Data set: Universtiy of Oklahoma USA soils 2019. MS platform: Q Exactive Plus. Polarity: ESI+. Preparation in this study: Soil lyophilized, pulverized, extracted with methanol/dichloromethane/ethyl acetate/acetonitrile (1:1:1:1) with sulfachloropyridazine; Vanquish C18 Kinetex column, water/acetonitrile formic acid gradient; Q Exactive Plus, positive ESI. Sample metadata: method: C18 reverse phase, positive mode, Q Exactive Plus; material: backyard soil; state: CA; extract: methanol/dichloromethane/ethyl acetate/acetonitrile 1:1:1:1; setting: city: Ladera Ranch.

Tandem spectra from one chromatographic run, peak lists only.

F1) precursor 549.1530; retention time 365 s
strong (>30%): 549.1517
medium (5-30%): 381.1102
weak (<5%): 103.8647 191.0321 200.0607 248.7420 277.0463 344.7756 494.5668

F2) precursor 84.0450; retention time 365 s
strong (>30%): 84.0449
medium (5-30%): 56.0502

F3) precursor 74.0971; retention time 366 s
strong (>30%): 74.0969
medium (5-30%): 56.0502 57.0341
weak (<5%): 54.9657

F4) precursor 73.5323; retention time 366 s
strong (>30%): 56.0502 70.8319
medium (5-30%): 50.2651 57.0343 61.1076 61.9540

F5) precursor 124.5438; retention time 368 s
strong (>30%): 83.0609 107.0607
medium (5-30%): 84.0449 84.0561

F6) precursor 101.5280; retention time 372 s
strong (>30%): 56.9655 79.0184
medium (5-30%): 70.0131 88.0235
weak (<5%): 59.0610

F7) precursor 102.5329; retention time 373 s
strong (>30%): 56.9655 79.0183
medium (5-30%): 70.0132 88.0234

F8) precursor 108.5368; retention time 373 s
strong (>30%): 67.0549 86.0068
medium (5-30%): 56.9655 68.0499

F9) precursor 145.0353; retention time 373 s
strong (>30%): 122.0193
medium (5-30%): 62.9297 78.9975 97.0079 121.9662 145.0351
weak (<5%): 104.0088

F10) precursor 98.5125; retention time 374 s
strong (>30%): 56.9655

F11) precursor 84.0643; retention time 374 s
strong (>30%): 56.0502

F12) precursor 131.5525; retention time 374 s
strong (>30%): 86.0969 99.0036 122.0193
medium (5-30%): 78.9975 97.0079

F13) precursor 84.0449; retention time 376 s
strong (>30%): 84.0449
medium (5-30%): 56.0502

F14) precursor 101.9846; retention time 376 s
strong (>30%): 56.9655 79.0184
medium (5-30%): 70.0131 88.0235

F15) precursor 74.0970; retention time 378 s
strong (>30%): 74.0970
medium (5-30%): 56.0502 57.0342
weak (<5%): 55.9082 57.0706

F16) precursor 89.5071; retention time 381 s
strong (>30%): 72.0813
medium (5-30%): 61.0291 70.0657 72.0451

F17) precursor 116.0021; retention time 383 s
strong (>30%): 70.0657
medium (5-30%): 56.9655
weak (<5%): 60.0452 74.0240

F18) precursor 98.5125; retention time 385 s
strong (>30%): 56.9655
medium (5-30%): 57.0454

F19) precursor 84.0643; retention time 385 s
strong (>30%): 56.0502

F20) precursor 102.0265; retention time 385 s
strong (>30%): 56.9655 79.0184
medium (5-30%): 70.0131 88.0235

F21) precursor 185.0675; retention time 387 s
strong (>30%): 84.9601 91.0546
medium (5-30%): 56.9655 102.9705 125.9865 143.9967 153.0462 162.0072 162.0513 171.0567
weak (<5%): 92.0580 116.9720 120.9810 123.0280

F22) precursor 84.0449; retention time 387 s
strong (>30%): 84.0448
medium (5-30%): 56.0502

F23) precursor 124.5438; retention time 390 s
strong (>30%): 83.0609 107.0605
medium (5-30%): 84.0448 84.0561

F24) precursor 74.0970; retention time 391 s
strong (>30%): 74.0970
medium (5-30%): 56.0503 57.0342
weak (<5%): 57.0705

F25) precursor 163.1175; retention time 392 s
strong (>30%): 105.0338 140.0298
medium (5-30%): 106.0655 121.0888 139.9821 141.0861 149.1014 149.1195 163.1173
weak (<5%): 95.0493

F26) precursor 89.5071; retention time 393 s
strong (>30%): 72.0813
medium (5-30%): 61.0291 72.0449

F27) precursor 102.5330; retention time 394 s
strong (>30%): 56.9655 79.0183
medium (5-30%): 70.0130 88.0235

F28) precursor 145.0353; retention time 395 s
strong (>30%): 122.0193
medium (5-30%): 62.9298 78.9976 97.0079 121.9662 145.0351

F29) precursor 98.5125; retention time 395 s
strong (>30%): 56.9655
weak (<5%): 57.0455

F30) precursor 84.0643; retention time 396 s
strong (>30%): 56.0502
medium (5-30%): 80.0170

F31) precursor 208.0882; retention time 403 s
strong (>30%): 84.9601
medium (5-30%): 102.9705 125.9863 143.9967 167.0128

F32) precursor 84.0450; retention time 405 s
strong (>30%): 84.0448
medium (5-30%): 56.0502

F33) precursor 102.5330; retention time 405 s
strong (>30%): 56.9655 79.0183
medium (5-30%): 70.0131 70.9794 88.0235

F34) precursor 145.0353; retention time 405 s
strong (>30%): 121.9662 122.0193
medium (5-30%): 62.9298 78.9975 97.0080 145.0351

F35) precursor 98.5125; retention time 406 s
strong (>30%): 56.9655
medium (5-30%): 57.0454

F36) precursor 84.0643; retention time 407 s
strong (>30%): 56.0501
medium (5-30%): 71.0541
weak (<5%): 65.0792

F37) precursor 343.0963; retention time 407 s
strong (>30%): 56.9655 149.0484 253.0743 271.0847 279.0531 297.0639
medium (5-30%): 105.0338 129.0222 131.0377 147.0328 163.0752 167.0596 172.0646 179.0015 181.0170 197.0120 215.0227 220.0282 235.0644 276.0905 302.0694 315.0752 320.0798 343.0972

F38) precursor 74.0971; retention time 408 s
strong (>30%): 74.0970
medium (5-30%): 56.0502 57.0342 69.5609
weak (<5%): 57.0707

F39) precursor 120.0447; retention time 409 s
strong (>30%): 102.0918
medium (5-30%): 92.0499 120.0450

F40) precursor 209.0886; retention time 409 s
strong (>30%): 84.9601
medium (5-30%): 56.9655 85.9635 102.9706 125.9860 143.9969
weak (<5%): 57.0705 145.0003
